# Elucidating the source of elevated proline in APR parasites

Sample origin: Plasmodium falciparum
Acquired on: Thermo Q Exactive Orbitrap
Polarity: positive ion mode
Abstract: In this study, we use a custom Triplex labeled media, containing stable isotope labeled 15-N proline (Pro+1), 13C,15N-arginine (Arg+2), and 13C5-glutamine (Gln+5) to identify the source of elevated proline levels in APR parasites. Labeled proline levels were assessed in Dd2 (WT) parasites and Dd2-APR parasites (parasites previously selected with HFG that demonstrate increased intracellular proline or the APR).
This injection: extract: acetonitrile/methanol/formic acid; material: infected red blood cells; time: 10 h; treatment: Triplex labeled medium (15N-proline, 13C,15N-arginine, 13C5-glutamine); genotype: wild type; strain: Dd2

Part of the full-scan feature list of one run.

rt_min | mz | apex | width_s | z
1.51 | 610.542 | 4.1e6 | 4 | 1
1.51 | 603.536 | 3.3e6 | 5 | -
1.51 | 341.306 | 3.2e6 | 5 | 1
1.51 | 658.542 | 2.3e6 | 4 | 1
1.51 | 575.505 | 2.2e6 | 5 | 1
1.51 | 577.520 | 1.9e6 | 4 | 1
1.51 | 632.526 | 1.9e6 | 4 | 1
1.51 | 219.175 | 1.8e6 | 5 | 1
1.51 | 536.167 | 1.5e6 | 4 | 1
1.53 | 100.076 | 8.7e6 | 1 | -
1.53 | 70.810 | 2.2e6 | 2 | -
1.54 | 371.102 | 3.2e6 | 5 | 1
1.54 | 654.333 | 3.0e7 | 6 | 1
1.55 | 637.307 | 5.2e7 | 5 | 1
1.55 | 70.810 | 2.3e6 | 4 | -
1.55 | 391.285 | 3.1e6 | 6 | -
1.56 | 531.275 | 1.8e6 | 5 | 1
1.57 | 599.505 | 7.3e6 | 12 | 1
1.58 | 617.515 | 2.6e7 | 8 | 1
1.58 | 337.274 | 9.7e6 | 9 | 1
1.58 | 635.525 | 6.9e6 | 7 | 1
1.58 | 355.285 | 1.5e6 | 8 | 1
1.58 | 653.536 | 1.8e7 | 7 | 1
1.58 | 675.518 | 4.7e6 | 5 | 1
1.59 | 149.024 | 3.1e6 | 7 | 1
1.61 | 163.076 | 3.3e6 | 3 | 1
1.64 | 447.384 | 7.8e6 | 4 | 1
1.64 | 263.237 | 2.3e6 | 6 | 1
1.64 | 531.409 | 1.6e6 | 4 | 1
1.65 | 463.379 | 2.6e6 | 8 | 1
1.66 | 339.290 | 1.4e7 | 3 | 1
1.66 | 119.086 | 4.2e6 | 2 | -
1.66 | 341.306 | 3.0e6 | 3 | 1
1.66 | 429.374 | 2.1e6 | 3 | 1
1.66 | 643.529 | 1.4e6 | 5 | 1
1.66 | 638.573 | 8.2e6 | 3 | 1
1.66 | 313.274 | 7.0e6 | 3 | 1
1.66 | 612.558 | 5.6e6 | 3 | 1
1.66 | 383.332 | 5.3e6 | 8 | 1
1.66 | 683.348 | 4.9e6 | 3 | 1
1.66 | 385.347 | 4.2e6 | 3 | 1
1.66 | 610.542 | 3.6e6 | 4 | 1
1.66 | 577.520 | 2.6e6 | 3 | 1
1.66 | 640.589 | 2.5e6 | 3 | 1
1.66 | 603.536 | 2.3e6 | 3 | 1
1.66 | 367.337 | 2.3e6 | 3 | 1
1.67 | 369.352 | 7.3e7 | 2 | 1
1.67 | 223.989 | 2.6e6 | 3 | -
1.68 | 119.086 | 5.7e6 | 1 | -
1.68 | 462.203 | 1.7e6 | 3 | 1
1.70 | 119.086 | 5.6e6 | 1 | -
1.71 | 119.086 | 5.2e6 | 2 | -
1.73 | 630.619 | 1.0e7 | 3 | 1
1.73 | 648.630 | 9.8e6 | 3 | 1
1.73 | 628.604 | 8.3e6 | 3 | 1
1.73 | 124.087 | 8.3e6 | 14 | -
1.73 | 646.614 | 7.6e6 | 3 | 1
1.73 | 670.612 | 1.7e6 | 4 | 1
1.73 | 602.588 | 2.3e6 | 3 | 1
1.73 | 668.596 | 1.6e6 | 4 | 1
1.74 | 620.599 | 2.1e6 | 3 | 1
1.74 | 432.193 | 1.4e6 | 4 | 1
1.75 | 401.342 | 1.7e7 | 2 | 1
1.75 | 508.209 | 1.6e6 | 4 | 1
1.75 | 641.262 | 3.4e6 | 3 | 1
1.76 | 611.251 | 3.0e6 | 6 | 1
1.76 | 120.089 | 2.8e6 | 1 | -
1.76 | 269.129 | 1.7e6 | 3 | 1
1.77 | 520.510 | 8.9e6 | 3 | 1
1.77 | 538.521 | 5.2e6 | 3 | 1
1.77 | 560.502 | 2.2e6 | 2 | 1
1.77 | 518.494 | 2.0e6 | 3 | 1
1.77 | 536.505 | 1.4e6 | 3 | 1
1.78 | 107.086 | 2.3e6 | 2 | -
1.79 | 415.212 | 2.2e8 | 3 | 1
1.79 | 119.086 | 4.7e7 | 3 | 1
1.79 | 432.239 | 3.5e7 | 3 | 1
1.79 | 281.139 | 1.2e7 | 3 | 1
1.79 | 135.081 | 9.4e6 | 3 | 1
1.79 | 295.118 | 3.3e6 | 3 | 1
1.79 | 133.065 | 1.7e6 | 4 | 1
1.79 | 437.194 | 1.0e7 | 3 | 1
1.79 | 397.202 | 2.9e6 | 3 | 1
1.81 | 338.342 | 4.0e7 | 3 | 1
1.81 | 387.194 | 1.2e7 | 3 | 1
1.82 | 245.227 | 2.8e6 | 3 | 1
1.83 | 355.285 | 9.7e6 | 3 | 1
1.83 | 263.237 | 8.5e6 | 2 | 1
1.83 | 395.278 | 3.9e6 | 2 | 1
1.83 | 337.274 | 3.3e6 | 3 | 1
1.83 | 478.198 | 1.5e6 | 3 | 1
1.86 | 455.172 | 1.4e7 | 3 | 1
1.86 | 354.337 | 2.5e6 | 3 | 1
1.87 | 565.568 | 9.6e6 | 3 | 1
1.87 | 158.154 | 9.3e6 | 2 | 1
1.87 | 352.322 | 4.9e6 | 3 | 1
1.88 | 537.537 | 1.8e7 | 2 | 1
1.88 | 509.505 | 2.8e6 | 3 | 1
1.89 | 336.327 | 5.2e6 | 3 | 1
1.89 | 355.064 | 2.4e7 | 3 | 1
1.89 | 255.113 | 4.0e6 | 3 | 1
1.89 | 315.134 | 3.6e6 | 3 | 1
1.89 | 123.081 | 1.5e6 | 5 | -
1.89 | 328.322 | 6.7e6 | 3 | 1
1.89 | 256.228 | 3.8e6 | 3 | 1
1.89 | 326.306 | 3.5e6 | 3 | 1
1.89 | 300.290 | 2.4e6 | 3 | 1
1.89 | 279.094 | 2.0e6 | 2 | 1
1.90 | 228.196 | 6.0e7 | 3 | 1
1.90 | 226.181 | 1.3e7 | 2 | 1
1.90 | 193.159 | 9.5e6 | 3 | 1
1.90 | 301.119 | 5.7e6 | 3 | 1
1.90 | 109.101 | 2.0e6 | 3 | 1
1.90 | 197.154 | 2.0e6 | 3 | 1
1.90 | 401.342 | 1.9e6 | 2 | 1
1.90 | 179.143 | 1.8e6 | 3 | 1
1.90 | 655.317 | 1.6e6 | 2 | 1
1.90 | 212.165 | 1.5e6 | 3 | -
1.90 | 214.181 | 1.0e7 | 3 | 1
1.90 | 211.170 | 9.1e6 | 3 | 1
1.90 | 175.149 | 5.3e6 | 3 | 1
1.90 | 244.191 | 3.8e6 | 3 | 1
1.90 | 625.520 | 2.0e6 | 3 | 1
1.90 | 385.347 | 1.9e6 | 3 | 1
1.91 | 242.212 | 4.4e6 | 3 | 1
1.91 | 599.505 | 4.0e6 | 3 | 1
1.91 | 369.352 | 2.2e6 | 5 | 1
1.91 | 603.536 | 1.3e7 | 4 | 1
1.91 | 601.520 | 8.2e6 | 4 | 1
1.91 | 605.552 | 3.4e6 | 4 | 1
1.91 | 575.505 | 3.0e6 | 4 | -
1.91 | 216.196 | 2.3e6 | 5 | 1
1.92 | 158.027 | 1.1e7 | 7 | 1
1.92 | 118.065 | 3.7e6 | 7 | 1
1.92 | 578.524 | 2.7e6 | 4 | 1
1.92 | 214.090 | 3.9e7 | 7 | 1
1.92 | 141.001 | 3.9e6 | 7 | 1
1.93 | 577.520 | 7.1e6 | 4 | -
1.97 | 100.076 | 1.1e7 | 31 | -
2.05 | 100.076 | 1.1e7 | 2 | -
2.13 | 100.076 | 1.1e7 | 1 | -
2.17 | 124.087 | 9.8e6 | 78 | -
2.24 | 301.119 | 1.7e6 | 8 | -
2.26 | 228.196 | 2.2e7 | 2 | 1
2.26 | 193.159 | 3.5e6 | 2 | 1
2.26 | 211.170 | 3.2e6 | 2 | 1
2.26 | 175.149 | 1.9e6 | 2 | 1
2.27 | 214.181 | 4.6e6 | 2 | 1
2.28 | 226.181 | 4.8e6 | 3 | 1
2.34 | 100.076 | 1.1e7 | 5 | -
2.40 | 100.076 | 1.1e7 | 2 | -
2.44 | 100.076 | 1.1e7 | 3 | -
2.61 | 74.352 | 1.5e6 | 4 | -
2.62 | 654.154 | 5.1e6 | 22 | 1
2.62 | 74.352 | 1.5e6 | 3 | -
2.63 | 667.185 | 2.5e6 | 20 | 1
2.68 | 657.205 | 2.1e6 | 19 | -
2.68 | 74.352 | 1.5e6 | 2 | -
2.69 | 616.178 | 1.6e8 | 18 | 1
2.69 | 669.181 | 3.5e7 | 21 | 1
2.69 | 652.154 | 1.7e7 | 21 | 1
2.69 | 614.182 | 1.0e7 | 19 | 1
2.69 | 651.146 | 3.8e6 | 20 | -
2.69 | 684.144 | 2.1e6 | 16 | -
2.70 | 144.982 | 2.1e6 | 1 | 1
2.71 | 665.171 | 1.7e6 | 12 | 1
2.73 | 172.957 | 3.3e6 | 4 | 1
2.73 | 110.020 | 2.2e6 | 7 | -
2.73 | 182.986 | 2.1e6 | 4 | 1
2.77 | 669.153 | 1.5e6 | 22 | -
2.78 | 700.139 | 2.1e6 | 16 | -
2.79 | 611.251 | 1.5e6 | 17 | 1
2.83 | 100.076 | 1.0e7 | 3 | -
2.86 | 666.133 | 3.0e6 | 17 | -
2.86 | 670.146 | 1.5e6 | 28 | 1
2.87 | 632.172 | 1.0e7 | 21 | 1
2.87 | 668.149 | 5.8e6 | 28 | -
2.87 | 631.164 | 2.9e6 | 21 | -
2.87 | 685.176 | 1.9e6 | 14 | 1
2.92 | 667.141 | 7.0e6 | 19 | -
2.92 | 100.076 | 1.1e7 | 6 | -
2.92 | 669.137 | 1.7e6 | 15 | -
2.98 | 267.098 | 2.2e6 | 12 | -
3.00 | 127.050 | 1.7e6 | 5 | -
3.01 | 120.045 | 3.0e6 | 13 | -
3.03 | 192.052 | 5.8e6 | 12 | 1
3.03 | 220.118 | 1.6e6 | 14 | -
3.06 | 100.076 | 1.0e7 | 2 | -
3.07 | 113.035 | 1.4e6 | 2 | -
3.11 | 113.035 | 1.5e6 | 1 | 1
3.14 | 113.035 | 1.9e6 | 5 | -
3.16 | 113.035 | 1.9e6 | 2 | -
3.19 | 113.035 | 1.4e6 | 3 | -
3.19 | 100.076 | 1.1e7 | 4 | -
3.23 | 347.124 | 1.6e6 | 24 | -
3.26 | 144.982 | 2.2e6 | 1 | -
3.26 | 462.351 | 1.8e6 | 1 | 1
3.41 | 678.178 | 2.2e6 | 14 | -
3.47 | 355.064 | 4.4e6 | 19 | -
3.53 | 100.076 | 1.0e7 | 1 | -
3.59 | 124.040 | 3.9e6 | 10 | 1
3.59 | 139.988 | 1.6e6 | 69 | -
3.60 | 123.056 | 5.3e6 | 6 | -
3.61 | 124.087 | 8.3e6 | 58 | -
3.67 | 664.199 | 4.5e6 | 10 | 1
3.68 | 100.076 | 1.0e7 | 1 | -
3.75 | 618.157 | 2.1e6 | 14 | 1
3.88 | 194.068 | 1.6e6 | 20 | -
3.89 | 100.076 | 1.0e7 | 2 | -
3.90 | 121.040 | 1.9e6 | 12 | -
4.00 | 100.076 | 1.0e7 | 1 | -
4.04 | 650.183 | 2.1e6 | 6 | 1
4.06 | 100.076 | 1.0e7 | 2 | -
4.07 | 98.512 | 1.8e6 | 48 | -
4.11 | 110.020 | 2.4e6 | 44 | -
4.16 | 100.076 | 1.0e7 | 1 | -
4.24 | 100.076 | 1.1e7 | 4 | -
4.31 | 153.041 | 2.7e6 | 15 | 1
4.34 | 186.222 | 1.7e6 | 15 | 1
4.35 | 100.076 | 1.1e7 | 3 | -
4.38 | 139.050 | 8.9e6 | 9 | 1
4.39 | 140.107 | 1.6e6 | 34 | -
4.45 | 100.076 | 1.1e7 | 3 | -
4.50 | 135.067 | 1.8e6 | 12 | -
4.53 | 100.076 | 1.1e7 | 8 | -
4.55 | 124.087 | 3.4e6 | 7 | -
4.58 | 186.222 | 2.6e6 | 6 | 1
4.59 | 100.076 | 1.1e7 | 1 | -
4.59 | 150.055 | 7.0e6 | 9 | -
4.59 | 168.066 | 4.0e6 | 9 | -
4.64 | 130.159 | 8.8e6 | 8 | 1
4.64 | 164.057 | 2.9e6 | 9 | -
4.65 | 116.034 | 1.5e6 | 2 | 1
4.66 | 134.045 | 1.7e7 | 9 | 1
4.66 | 177.051 | 5.4e6 | 9 | 1
4.66 | 159.040 | 2.4e6 | 9 | 1
4.66 | 88.039 | 2.1e6 | 5 | 1
4.68 | 116.034 | 1.5e6 | 5 | -
4.68 | 144.982 | 2.6e6 | 35 | -
4.70 | 100.076 | 1.2e7 | 4 | -
4.72 | 124.087 | 2.3e6 | 2 | -
4.73 | 138.043 | 2.0e6 | 3 | -
4.74 | 100.076 | 1.1e7 | 1 | -
4.75 | 138.043 | 2.3e6 | 1 | -
4.76 | 137.046 | 1.8e8 | 9 | 1
4.76 | 138.043 | 2.4e6 | 4 | 1
4.77 | 339.290 | 3.7e6 | 3 | 1
4.77 | 623.504 | 1.7e6 | 3 | 1
4.78 | 603.536 | 5.2e7 | 4 | 1
4.78 | 577.520 | 4.6e7 | 4 | 1
4.78 | 575.504 | 2.0e7 | 4 | 1
4.78 | 605.551 | 1.6e7 | 4 | 1
4.78 | 625.520 | 5.2e6 | 5 | 1
4.78 | 627.536 | 3.8e6 | 6 | 1
4.78 | 591.536 | 3.3e6 | 4 | 1
4.78 | 597.489 | 2.5e6 | 4 | 1
4.78 | 549.489 | 2.2e6 | 4 | 1
4.78 | 563.504 | 1.8e6 | 4 | 1
4.78 | 601.520 | 2.9e7 | 4 | 1
4.78 | 599.504 | 1.2e7 | 4 | 1
4.78 | 573.489 | 5.9e6 | 3 | 1
4.78 | 589.520 | 3.1e6 | 4 | 1
4.79 | 749.534 | 1.5e6 | 4 | 1
4.79 | 118.065 | 2.8e6 | 2 | -
4.79 | 137.089 | 1.5e6 | 2 | -
4.80 | 98.512 | 1.7e6 | 5 | -
4.81 | 653.551 | 1.4e6 | 6 | 1
4.85 | 616.177 | 6.7e7 | 9 | 1
4.85 | 669.181 | 1.3e7 | 6 | 1
4.85 | 652.155 | 6.0e6 | 6 | 1
4.85 | 614.182 | 4.3e6 | 8 | 1
4.85 | 110.020 | 3.8e6 | 4 | -
4.85 | 98.512 | 2.5e6 | 4 | -
4.85 | 632.172 | 2.4e6 | 8 | -
4.88 | 100.076 | 1.2e7 | 9 | -
4.88 | 124.087 | 2.4e6 | 11 | -
4.89 | 98.512 | 2.0e6 | 5 | -
4.91 | 214.090 | 5.1e7 | 112 | 1
4.93 | 110.020 | 2.0e6 | 2 | -
4.93 | 141.001 | 5.4e6 | 67 | -
4.93 | 124.087 | 2.5e6 | 5 | -
4.96 | 216.086 | 2.3e6 | 68 | -
4.98 | 118.065 | 4.3e6 | 66 | 1
5.01 | 158.027 | 1.4e7 | 66 | -
5.01 | 100.076 | 1.3e7 | 4 | -
5.02 | 110.020 | 3.8e6 | 5 | -
5.06 | 110.020 | 3.2e6 | 4 | -
5.06 | 141.959 | 2.3e6 | 12 | -
5.08 | 144.982 | 1.5e6 | 16 | -
5.11 | 98.512 | 3.5e6 | 2 | -
5.15 | 110.020 | 1.4e7 | 2 | -
5.15 | 98.512 | 1.0e7 | 2 | -
5.15 | 113.964 | 3.9e6 | 1 | 1
5.15 | 154.990 | 3.9e6 | 1 | 1
5.15 | 141.959 | 3.7e6 | 21 | 1
5.15 | 287.889 | 2.0e6 | 1 | 1
5.15 | 305.900 | 1.8e6 | 1 | 1
5.15 | 159.969 | 1.7e6 | 21 | -
5.15 | 138.996 | 1.7e6 | 17 | 1
5.15 | 89.507 | 1.6e6 | 1 | -
5.17 | 100.076 | 1.3e7 | 4 | -
5.17 | 674.136 | 3.4e6 | 19 | 1
5.20 | 98.512 | 6.8e6 | 17 | -
5.20 | 113.964 | 2.1e6 | 5 | -
5.20 | 124.087 | 1.9e6 | 2 | -
5.26 | 124.087 | 1.9e6 | 3 | -
5.27 | 100.076 | 1.3e7 | 7 | -
5.34 | 124.087 | 1.6e6 | 3 | -
5.35 | 750.544 | 3.2e6 | 5 | 1
5.35 | 113.964 | 2.1e6 | 1 | -
5.35 | 752.560 | 6.7e6 | 5 | 1
5.35 | 152.057 | 5.5e6 | 6 | 1
5.35 | 174.039 | 2.5e6 | 7 | 1
5.37 | 244.080 | 1.6e6 | 19 | -
5.38 | 124.087 | 1.5e6 | 18 | -
5.38 | 724.529 | 3.7e6 | 4 | 1
5.39 | 769.558 | 2.4e6 | 5 | -
5.40 | 182.986 | 6.5e6 | 31 | 1
5.41 | 768.555 | 5.2e6 | 5 | -
5.41 | 764.524 | 2.3e6 | 4 | 1
5.41 | 766.539 | 5.0e6 | 5 | 1
5.42 | 113.964 | 1.7e6 | 2 | -
5.44 | 740.524 | 7.3e6 | 6 | 1
5.44 | 328.916 | 1.8e6 | 2 | -
5.44 | 113.964 | 3.6e6 | 2 | -
5.44 | 138.996 | 2.0e6 | 3 | 1
5.44 | 388.394 | 1.6e6 | 6 | 1
5.44 | 738.508 | 2.8e6 | 5 | 1
5.46 | 744.555 | 1.4e7 | 5 | 1
5.46 | 746.570 | 5.8e6 | 5 | 1
5.47 | 742.539 | 8.6e6 | 5 | 1
5.48 | 360.363 | 2.8e7 | 6 | 1
5.49 | 732.555 | 1.5e6 | 5 | 1
5.49 | 718.539 | 2.4e7 | 6 | 1
5.49 | 577.520 | 1.6e6 | 5 | 1
5.50 | 716.524 | 1.4e7 | 6 | -
5.52 | 714.508 | 7.8e6 | 6 | 1
5.52 | 717.527 | 6.3e6 | 6 | -
5.52 | 704.524 | 1.7e6 | 6 | 1
5.53 | 690.508 | 3.5e6 | 6 | 1
5.53 | 332.332 | 1.8e8 | 6 | 1
5.54 | 91.054 | 1.8e6 | 7 | -
5.58 | 304.300 | 8.3e7 | 5 | 1
5.58 | 270.316 | 1.8e6 | 6 | 1
5.60 | 100.076 | 1.3e7 | 12 | -
5.64 | 300.290 | 1.5e6 | 6 | 1
5.65 | 100.076 | 1.3e7 | 3 | -
5.66 | 615.185 | 1.7e6 | 11 | -
5.67 | 346.311 | 2.0e6 | 6 | -
5.68 | 100.076 | 1.3e7 | 2 | -
5.68 | 228.269 | 1.9e6 | 5 | 1
5.70 | 141.959 | 1.8e6 | 7 | -
5.71 | 674.136 | 1.5e6 | 10 | 1
5.74 | 302.306 | 1.7e6 | 6 | -
5.74 | 258.280 | 1.5e6 | 5 | 1
5.74 | 100.076 | 1.2e7 | 1 | -
5.74 | 242.285 | 3.5e6 | 5 | 1
5.75 | 100.076 | 1.3e7 | 2 | -
5.76 | 110.020 | 1.7e6 | 2 | -
5.78 | 348.327 | 1.6e6 | 7 | 1
5.78 | 266.075 | 4.2e6 | 6 | 1
5.79 | 244.093 | 2.1e6 | 6 | -
5.81 | 284.332 | 4.3e6 | 5 | 1
5.81 | 214.253 | 2.7e6 | 5 | -
5.81 | 138.996 | 2.5e6 | 1 | 1
5.81 | 113.964 | 2.0e6 | 1 | -
5.81 | 154.991 | 1.7e6 | 1 | -
5.81 | 159.969 | 1.7e6 | 2 | 1
5.81 | 172.957 | 1.7e6 | 1 | -
5.81 | 144.982 | 7.2e6 | 2 | 1
5.81 | 182.986 | 6.9e6 | 2 | 1
5.81 | 141.959 | 3.8e6 | 2 | 1
5.81 | 110.020 | 2.3e6 | 2 | -
5.81 | 230.248 | 1.8e6 | 5 | 1
5.81 | 98.512 | 1.6e6 | 2 | -
5.83 | 100.076 | 1.3e7 | 3 | -
5.83 | 231.171 | 2.0e6 | 6 | -
5.85 | 217.155 | 2.7e6 | 6 | -
5.85 | 100.076 | 1.3e7 | 3 | -
5.89 | 277.090 | 1.5e6 | 9 | -
5.92 | 130.159 | 3.3e7 | 6 | 1
5.93 | 112.051 | 1.7e7 | 6 | -
5.93 | 250.080 | 3.6e6 | 7 | -
5.93 | 100.076 | 1.3e7 | 14 | -
5.93 | 455.189 | 4.9e6 | 5 | 1
5.95 | 203.139 | 1.2e7 | 6 | 1
5.97 | 110.020 | 1.9e6 | 2 | -
5.97 | 98.512 | 1.5e6 | 3 | -
5.97 | 141.959 | 2.9e6 | 8 | 1
5.97 | 159.969 | 1.5e6 | 8 | 1
6.20 | 256.091 | 8.5e6 | 5 | -
6.20 | 242.075 | 2.5e6 | 5 | 1
6.24 | 100.076 | 1.3e7 | 7 | -
6.25 | 100.076 | 1.2e7 | 1 | -
6.30 | 270.106 | 9.7e6 | 5 | 1
6.35 | 100.076 | 1.2e7 | 3 | -
6.37 | 110.020 | 2.1e6 | 2 | -
6.37 | 98.512 | 1.7e6 | 2 | -
6.41 | 284.122 | 3.3e6 | 4 | 1
6.47 | 188.071 | 3.6e6 | 4 | 1
